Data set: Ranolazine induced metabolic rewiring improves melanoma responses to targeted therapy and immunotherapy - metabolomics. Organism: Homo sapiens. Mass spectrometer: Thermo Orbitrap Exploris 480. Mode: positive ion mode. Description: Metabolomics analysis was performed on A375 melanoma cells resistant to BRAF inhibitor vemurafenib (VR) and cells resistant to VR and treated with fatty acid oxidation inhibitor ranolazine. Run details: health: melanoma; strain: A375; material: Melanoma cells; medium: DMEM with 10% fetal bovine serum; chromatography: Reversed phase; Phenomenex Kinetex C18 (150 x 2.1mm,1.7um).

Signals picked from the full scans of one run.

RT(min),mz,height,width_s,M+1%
0.80,211.941,5.6e4,6,-
0.80,133.099,5.3e4,1,-
0.80,234.957,1.6e5,4,-
0.80,384.967,1.1e5,3,-
0.80,127.979,1.0e5,4,-
0.80,168.983,1.0e5,4,-
0.80,227.410,9.1e4,2,-
0.80,99.014,8.9e4,2,-
0.80,119.001,5.3e4,2,-
0.80,110.522,4.3e4,2,-
0.81,117.102,1.1e5,8,-
0.81,236.957,1.0e5,4,-
0.81,134.039,1.0e5,4,-
0.81,111.522,4.7e4,2,-
0.81,608.089,1.9e5,2,-
0.81,195.968,1.1e5,8,-
0.81,174.957,8.2e4,8,-
0.81,76.076,7.0e4,3,-
0.81,589.044,6.6e4,5,-
0.81,652.053,5.9e4,3,-
0.81,559.935,5.0e4,4,-
0.81,189.980,4.4e4,3,-
0.82,74.096,3.3e5,4,-
0.82,405.009,1.6e5,14,-
0.82,630.071,1.3e5,2,-
0.82,224.948,7.2e4,5,-
0.82,629.938,4.4e4,4,-
0.82,89.008,8.6e4,5,-
0.82,111.522,5.2e4,2,-
0.82,128.951,5.0e4,12,-
0.82,426.991,4.9e4,5,-
0.82,214.004,4.6e4,12,-
0.83,127.087,1.1e5,79,-
0.83,444.032,8.2e4,12,-
0.83,186.981,6.0e4,8,-
0.83,172.977,7.5e5,12,-
0.83,99.512,6.8e5,21,-
0.83,98.014,8.8e4,5,-
0.83,113.528,6.3e4,9,-
0.83,403.249,5.6e4,11,-
0.83,190.988,4.8e4,11,-
0.84,182.029,1.5e5,6,-
0.84,104.071,7.7e4,74,-
0.84,110.522,7.1e4,12,-
0.84,100.014,5.4e4,21,-
0.84,170.982,4.6e4,13,-
0.84,115.087,3.3e5,83,-
0.84,307.083,8.9e4,4,-
0.84,217.191,5.7e4,9,-
0.84,179.049,4.8e4,2,-
0.85,148.043,4.6e5,3,-
0.85,379.048,4.8e4,8,-
0.85,166.053,4.3e5,3,-
0.85,75.055,9.5e4,21,-
0.85,119.528,4.6e4,4,-
0.85,157.085,4.6e4,5,-
0.85,603.024,4.5e4,4,-
0.86,333.570,7.1e4,8,-
0.86,90.008,1.0e5,5,-
0.86,403.248,5.5e4,33,-
0.87,236.998,4.5e4,3,-
0.87,142.966,4.5e4,14,-
0.89,133.105,9.9e5,12,-
0.89,271.227,1.6e5,81,-
0.89,505.974,5.5e4,14,-
0.89,111.522,4.9e4,2,-
0.89,285.242,4.6e4,24,-
0.89,235.206,4.4e4,8,-
0.90,157.086,5.1e4,6,-
0.90,583.946,4.5e4,11,-
0.90,194.115,3.5e5,31,-
0.91,88.023,5.0e4,4,-
0.92,99.014,1.2e5,5,-
0.92,168.013,7.7e4,12,-
0.93,215.164,4.4e4,24,-
0.93,102.553,4.7e4,56,-
0.93,166.058,4.4e4,6,-
0.93,483.992,1.5e5,21,-
0.94,123.044,6.1e4,10,-
0.94,222.113,4.5e4,28,-
0.94,165.055,3.7e5,7,-
0.94,435.295,4.8e4,66,-
0.95,322.077,4.8e5,9,15
0.95,83.039,5.5e4,48,-
0.96,577.967,1.7e5,22,-
0.96,90.008,1.0e5,4,-
0.96,549.972,1.7e5,25,-
0.96,227.410,8.5e4,4,-
0.97,157.086,5.5e4,2,-
0.98,370.355,4.9e4,55,-
0.98,72.044,4.7e4,40,-
0.98,360.319,4.5e4,57,-
0.98,173.128,1.0e5,74,-
0.98,132.099,9.1e4,6,-
0.98,159.102,4.7e4,22,-
0.98,255.232,2.4e5,78,-
0.98,305.098,1.9e5,8,-
0.98,99.014,1.2e5,2,-
0.99,90.008,1.1e5,2,-
0.99,92.522,6.6e4,7,-
